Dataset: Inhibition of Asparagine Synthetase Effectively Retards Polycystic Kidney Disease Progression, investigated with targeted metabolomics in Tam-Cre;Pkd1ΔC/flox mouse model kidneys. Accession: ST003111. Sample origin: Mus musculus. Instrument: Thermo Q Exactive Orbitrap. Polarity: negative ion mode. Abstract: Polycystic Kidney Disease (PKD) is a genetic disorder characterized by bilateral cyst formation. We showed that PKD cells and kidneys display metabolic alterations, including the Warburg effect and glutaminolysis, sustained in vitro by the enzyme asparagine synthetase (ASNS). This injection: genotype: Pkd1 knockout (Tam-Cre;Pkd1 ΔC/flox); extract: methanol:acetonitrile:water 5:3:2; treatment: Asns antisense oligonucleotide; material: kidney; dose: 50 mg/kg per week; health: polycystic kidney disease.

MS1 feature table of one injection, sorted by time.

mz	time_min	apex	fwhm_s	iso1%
102.020	0.60	1.2e5	2	-
274.977	0.60	1.2e5	1	-
190.018	0.60	1.1e5	2	-
138.890	0.60	9.9e4	3	-
262.057	0.60	9.6e4	2	-
169.020	0.60	8.4e4	1	-
316.012	0.60	7.6e4	2	-
152.887	0.60	7.2e4	2	-
202.082	0.60	6.9e4	3	-
300.040	0.61	6.3e5	1	-
144.030	0.61	5.6e5	1	-
432.075	0.61	4.8e5	1	-
530.106	0.61	4.6e5	1	-
371.098	0.61	4.4e5	1	-
386.003	0.61	4.4e5	1	-
287.052	0.61	4.2e5	1	-
145.014	0.61	3.9e5	1	-
175.988	0.61	3.4e5	1	-
126.020	0.61	3.3e5	2	-
241.060	0.61	3.0e5	2	-
348.037	0.61	2.6e5	2	-
203.067	0.61	2.6e5	2	-
152.002	0.61	2.4e5	2	-
125.001	0.61	2.3e5	1	-
190.072	0.61	2.2e5	1	-
180.842	0.61	1.6e5	2	-
111.020	0.61	1.6e5	2	-
315.096	0.61	1.5e5	2	-
207.051	0.61	1.1e5	1	-
337.056	0.61	9.9e4	2	-
122.025	0.61	7.6e4	2	-
272.089	0.61	6.2e5	1	-
630.161	0.61	6.1e5	1	-
281.031	0.61	5.8e5	2	-
441.106	0.61	5.4e5	1	-
328.059	0.61	4.8e5	1	-
331.555	0.61	4.1e5	1	-
160.062	0.61	3.8e5	2	-
221.067	0.61	3.8e5	1	-
488.059	0.61	3.5e5	1	-
587.119	0.61	3.5e5	1	-
388.001	0.61	3.5e5	1	-
796.226	0.61	3.2e5	1	-
345.087	0.61	3.0e5	1	-
76.519	0.61	2.7e5	1	-
116.035	0.61	2.5e5	2	-
478.090	0.61	2.2e5	1	-
302.055	0.61	2.1e5	2	-
322.072	0.61	2.1e5	1	-
464.097	0.61	2.0e5	1	-
150.890	0.61	1.8e5	5	-
359.055	0.61	1.8e5	2	-
525.119	0.61	1.6e5	1	-
354.061	0.61	1.6e5	2	-
421.055	0.61	1.5e5	2	-
177.986	0.61	1.5e5	1	-
247.049	0.61	1.5e5	1	-
215.067	0.61	1.2e5	2	-
470.131	0.61	1.1e5	1	-
219.978	0.61	1.0e5	2	-
320.056	0.61	9.8e4	1	-
648.199	0.61	8.9e4	2	-
646.696	0.61	2.7e5	1	-
155.010	0.61	2.5e5	1	-
288.120	0.61	2.2e5	1	-
204.088	0.61	2.1e5	1	-
401.101	0.61	1.8e5	1	-
217.083	0.61	1.6e5	1	-
363.098	0.61	1.3e5	2	-
469.078	0.61	1.0e5	1	-
230.022	0.61	9.5e4	1	-
364.082	0.61	9.3e4	1	-
182.013	0.61	8.4e4	2	-
216.099	0.62	3.2e5	1	-
126.905	0.62	1.6e5	1	-
197.970	0.62	1.4e5	2	-
474.105	0.62	1.2e5	1	-
628.707	0.62	1.0e5	1	-
230.103	0.62	1.0e5	1	-
196.028	0.62	2.1e5	1	-
174.077	0.62	1.7e5	2	-
210.931	0.62	8.9e4	1	-
266.946	0.62	6.3e4	1	-
237.040	0.62	5.7e4	1	-
529.122	0.63	5.9e5	1	-
653.140	0.63	4.0e5	1	35
226.039	0.63	7.9e4	1	-
177.968	0.63	6.2e4	3	-
445.981	0.63	5.6e5	1	-
178.018	0.63	2.7e5	1	-
72.009	0.63	2.1e5	6	-
521.132	0.63	1.5e5	1	-
203.104	0.63	1.3e5	1	-
355.067	0.63	1.2e5	2	-
427.183	0.63	1.0e5	2	-
137.036	0.63	1.0e5	1	-
86.514	0.63	9.5e4	1	-
503.181	0.63	8.5e4	1	-
157.087	0.63	8.1e4	1	-
201.026	0.63	5.5e4	3	-
397.115	0.64	5.8e5	2	-
347.053	0.64	4.9e5	1	-
278.981	0.64	2.8e5	2	-
285.062	0.64	2.6e5	1	-
320.075	0.64	2.4e5	1	-
526.119	0.64	2.4e5	1	-
277.033	0.64	2.3e5	1	-
313.974	0.64	1.2e5	1	-
672.247	0.64	1.1e5	1	-
213.017	0.64	1.0e5	2	-
728.173	0.64	6.2e5	1	-
431.091	0.64	5.8e5	2	-
115.051	0.64	3.8e5	10	-
242.997	0.64	3.6e5	1	-
354.072	0.64	3.3e5	3	-
596.166	0.64	3.2e5	1	-
686.262	0.64	2.2e5	2	-
394.112	0.64	1.9e5	2	-
269.088	0.64	1.6e5	2	-
221.984	0.64	1.5e5	2	-
522.129	0.64	1.1e5	1	-
274.141	0.64	1.1e5	2	-
223.046	0.64	1.0e5	1	-
160.038	0.64	7.2e4	3	-
888.242	0.65	6.2e5	1	-
895.316	0.65	5.2e5	1	-
361.138	0.65	5.0e5	1	-
79.957	0.65	4.1e5	1	-
131.046	0.65	3.6e5	2	-
318.096	0.65	3.2e5	2	-
125.004	0.65	2.8e5	2	-
721.181	0.65	2.8e5	1	-
299.101	0.65	2.8e5	2	-
284.099	0.65	2.5e5	2	-
159.030	0.65	2.2e5	2	-
846.195	0.65	2.2e5	1	-
589.093	0.65	1.8e5	1	-
158.939	0.65	1.4e5	2	-
121.992	0.65	1.3e5	2	-
222.062	0.65	1.3e5	2	-
303.097	0.65	1.2e5	1	-
479.087	0.65	1.2e5	1	-
432.129	0.65	1.2e5	1	-
208.028	0.65	1.0e5	1	-
689.191	0.65	9.9e4	1	-
659.267	0.65	9.7e4	1	-
177.034	0.65	9.5e4	2	-
250.022	0.65	9.1e4	1	-
222.044	0.65	7.9e4	2	-
265.027	0.65	6.7e4	2	-
107.025	0.65	6.3e4	2	-
174.955	0.65	5.9e4	3	-
268.104	0.65	6.4e5	2	-
756.154	0.65	5.9e5	1	-
499.051	0.65	5.9e5	1	-
258.992	0.65	5.3e5	1	-
125.007	0.65	4.7e5	2	-
261.007	0.65	3.0e5	1	-
288.076	0.65	2.2e5	2	-
307.115	0.65	1.8e5	2	-
197.022	0.65	1.7e5	2	-
202.072	0.65	1.6e5	1	-
753.283	0.65	1.4e5	1	-
551.175	0.65	1.2e5	1	-
388.149	0.65	1.0e5	2	-
237.062	0.65	7.8e4	2	-
96.009	0.65	7.6e4	3	-
66.010	0.65	7.4e4	3	-
374.031	0.65	7.3e4	2	-
129.092	0.65	5.5e4	2	-
172.062	0.66	6.6e5	1	-
410.127	0.66	5.9e5	1	-
375.154	0.66	4.6e5	1	-
423.030	0.66	4.5e5	1	-
325.125	0.66	3.9e5	2	-
174.088	0.66	3.0e5	1	-
219.045	0.66	2.8e5	1	-
298.114	0.66	2.8e5	2	-
271.004	0.66	2.6e5	3	-
260.023	0.66	2.5e5	1	-
127.051	0.66	2.4e5	2	-
426.162	0.66	1.8e5	1	-
480.184	0.66	1.7e5	2	-
496.180	0.66	1.5e5	1	-
237.091	0.66	1.5e5	1	-
321.130	0.66	1.4e5	2	-
264.109	0.66	1.2e5	1	-
221.958	0.66	9.8e4	4	-
492.079	0.66	9.0e4	2	-
223.933	0.66	7.4e4	2	-
278.070	0.66	7.3e4	1	-
280.104	0.66	6.9e4	2	-
299.969	0.66	6.4e4	2	-
641.090	0.66	6.1e4	3	-
665.214	0.66	5.5e4	2	-
116.929	0.66	6.6e5	2	-
151.061	0.66	5.2e5	1	-
101.024	0.66	4.1e5	3	-
119.035	0.66	3.8e5	2	-
206.103	0.66	3.8e5	1	-
